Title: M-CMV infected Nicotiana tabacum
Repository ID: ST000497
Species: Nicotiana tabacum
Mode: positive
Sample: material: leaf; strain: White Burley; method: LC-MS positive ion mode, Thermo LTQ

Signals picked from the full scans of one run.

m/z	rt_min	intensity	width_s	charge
326.3	4.34	1.3e4	3	-
761.3	4.34	1.3e4	3	-
312.2	4.34	1.1e4	6	-
291.3	4.35	4.6e4	3	-
190.1	4.35	3.7e4	6	-
331.3	4.35	3.0e4	2	1
286.4	4.35	2.9e4	3	-
587.7	4.36	3.1e4	2	-
330.3	4.36	2.9e4	2	-
173.1	4.36	2.9e4	13	-
578.5	4.36	2.1e4	4	-
508.6	4.36	1.3e4	4	-
377.3	4.37	2.7e4	3	-
179.3	4.37	2.2e4	9	-
355.2	4.37	1.4e4	2	-
587.0	4.37	1.3e4	3	-
805.2	4.37	4.0e4	2	1
752.0	4.37	2.7e4	2	-
189.1	4.37	2.5e4	11	-
579.0	4.37	1.7e4	4	-
117.0	4.37	1.3e4	14	-
422.2	4.37	1.2e4	2	-
827.6	4.37	1.1e4	3	-
378.4	4.38	2.2e4	2	1
220.1	4.39	4.6e4	2	-
295.7	4.39	3.3e4	6	-
582.3	4.39	1.4e4	9	-
492.3	4.39	1.2e4	3	-
466.4	4.39	1.2e4	3	-
428.2	4.40	1.8e4	2	-
583.3	4.40	1.4e4	1	-
82.3	4.40	1.2e4	6	-
246.2	4.41	2.1e4	4	-
106.9	4.41	2.0e4	36	-
343.3	4.41	1.2e4	7	-
385.4	4.42	1.9e4	2	-
284.0	4.42	1.5e4	2	-
475.6	4.42	1.2e4	2	-
258.1	4.43	2.2e4	3	-
822.5	4.43	1.5e4	3	1
415.5	4.43	1.2e4	6	-
880.3	4.43	1.1e4	3	-
826.9	4.43	1.7e4	3	-
263.2	4.43	1.4e4	4	-
873.5	4.43	1.3e4	3	-
303.5	4.44	3.6e4	8	-
448.2	4.44	2.5e4	3	-
825.3	4.44	2.4e4	3	1
853.9	4.44	1.7e4	2	-
871.3	4.44	1.4e4	6	-
850.5	4.44	1.3e4	4	-
262.2	4.44	1.1e4	4	-
381.4	4.45	4.3e4	2	1
860.3	4.45	3.5e4	3	1
845.5	4.45	2.4e4	2	1
587.5	4.45	2.3e4	3	-
502.2	4.45	1.4e4	4	1
470.5	4.45	1.4e4	3	-
887.6	4.45	1.3e4	2	-
886.2	4.45	1.2e4	2	-
851.3	4.45	4.9e4	3	1
863.4	4.45	3.0e4	2	1
376.2	4.45	2.1e4	3	-
374.2	4.46	4.6e4	2	-
268.1	4.46	3.2e4	2	-
329.3	4.46	2.2e4	4	-
379.3	4.46	2.1e4	3	-
483.3	4.46	1.9e4	2	-
221.3	4.46	1.8e4	3	-
251.2	4.46	1.7e4	5	-
499.4	4.46	1.2e4	6	-
257.2	4.46	1.2e4	7	-
222.2	4.47	5.0e4	2	-
346.2	4.47	3.2e4	2	-
351.4	4.47	1.7e4	4	-
446.4	4.47	1.4e4	2	-
584.3	4.47	1.4e4	3	-
330.2	4.47	1.3e4	7	-
511.4	4.47	1.1e4	4	-
407.4	4.48	3.9e4	2	1
231.4	4.48	2.9e4	4	-
433.4	4.48	2.2e4	2	-
428.3	4.48	1.5e4	3	-
953.6	4.48	1.4e4	2	-
480.3	4.48	1.1e4	2	-
441.4	4.48	1.1e4	3	-
389.3	4.48	1.8e4	2	-
500.3	4.48	1.3e4	4	-
637.4	4.49	1.8e4	2	-
328.3	4.49	1.5e4	2	-
390.2	4.49	1.4e4	6	-
638.4	4.49	1.4e4	2	-
610.2	4.49	1.2e4	5	-
603.5	4.50	5.6e4	2	1
295.6	4.50	5.1e4	7	-
258.1	4.50	2.4e4	3	-
465.3	4.50	1.6e4	2	-
452.4	4.50	1.5e4	5	-
639.4	4.50	1.3e4	3	1
466.4	4.50	1.3e4	10	-
340.4	4.50	1.3e4	12	-
893.5	4.50	1.3e4	3	-
593.6	4.50	1.3e4	2	-
592.7	4.50	1.2e4	4	-
906.4	4.50	1.1e4	7	-
313.3	4.51	4.0e4	3	1
309.3	4.51	2.5e4	4	-
323.3	4.51	1.5e4	3	-
348.3	4.51	4.4e4	2	1
363.3	4.51	4.2e4	2	1
325.3	4.51	4.0e4	2	-
290.5	4.51	3.6e4	3	-
358.2	4.51	2.1e4	4	-
546.4	4.51	2.0e4	3	-
306.2	4.51	1.8e4	3	-
326.4	4.51	1.6e4	4	-
273.2	4.51	1.4e4	4	-
352.3	4.51	1.4e4	3	-
859.6	4.51	1.3e4	6	-
296.7	4.52	1.3e4	3	-
588.5	4.52	1.2e4	3	-
626.5	4.52	1.2e4	2	1
524.4	4.53	4.4e4	2	-
399.3	4.53	3.8e4	2	-
525.4	4.53	2.6e4	4	1
545.5	4.53	1.9e4	3	-
393.3	4.53	1.8e4	2	-
822.6	4.53	1.7e4	4	-
561.3	4.53	1.7e4	2	1
538.4	4.53	1.2e4	3	-
220.1	4.54	4.0e4	3	-
522.6	4.54	1.8e4	5	-
686.4	4.54	1.8e4	4	-
418.6	4.54	1.2e4	2	-
245.2	4.54	1.1e4	9	-
230.1	4.54	5.4e4	2	-
212.1	4.54	4.8e4	2	-
574.2	4.54	3.8e4	3	1
252.2	4.54	1.9e4	4	-
320.3	4.54	1.6e4	2	-
701.6	4.54	1.6e4	4	-
904.2	4.54	1.5e4	5	-
699.6	4.54	1.4e4	2	-
700.5	4.54	1.4e4	2	-
594.2	4.54	1.3e4	3	-
547.5	4.54	1.1e4	7	-
425.4	4.55	5.3e4	2	1
379.3	4.55	3.9e4	2	-
402.3	4.55	2.1e4	3	-
880.0	4.55	1.8e4	10	-
812.8	4.55	1.6e4	2	-
837.4	4.55	1.5e4	3	-
539.5	4.55	1.5e4	3	-
397.4	4.55	1.1e4	15	-
420.3	4.56	4.8e4	2	1
86.4	4.57	5.9e4	3	-
927.7	4.57	1.6e4	5	-
507.4	4.57	1.5e4	2	-
927.3	4.57	4.6e4	2	1
522.3	4.57	2.7e4	4	-
823.5	4.57	2.2e4	2	1
461.4	4.57	1.5e4	4	-
814.0	4.57	1.3e4	2	-
445.4	4.57	1.1e4	3	-
502.2	4.58	1.9e4	2	-
484.4	4.58	1.6e4	3	1
775.0	4.58	1.3e4	2	-
689.0	4.58	1.3e4	1	-
498.2	4.58	1.3e4	2	-
479.2	4.58	1.2e4	3	-
542.5	4.58	1.2e4	3	-
818.5	4.58	1.1e4	4	-
290.3	4.58	3.6e4	2	-
377.3	4.58	3.4e4	2	-
194.2	4.58	2.8e4	2	-
295.2	4.58	2.6e4	7	-
312.4	4.58	2.2e4	2	-
467.1	4.58	2.1e4	2	-
289.2	4.58	1.9e4	2	-
268.3	4.58	1.8e4	3	-
311.3	4.58	1.5e4	2	-
357.4	4.58	1.4e4	5	-
468.3	4.58	1.4e4	2	-
349.3	4.58	1.4e4	2	-
288.1	4.59	3.9e4	2	-
214.2	4.59	3.9e4	2	-
236.1	4.59	2.9e4	3	-
815.5	4.59	1.7e4	3	-
669.4	4.59	1.5e4	3	-
880.4	4.59	1.4e4	5	-
541.2	4.59	1.4e4	12	-
293.3	4.60	3.2e4	2	-
158.4	4.60	1.3e4	2	-
462.4	4.60	1.2e4	14	-
296.1	4.61	2.8e4	8	-
827.6	4.61	4.3e4	2	-
804.8	4.61	3.3e4	2	-
371.3	4.61	2.4e4	5	-
586.3	4.61	2.3e4	2	-
255.2	4.61	2.2e4	3	-
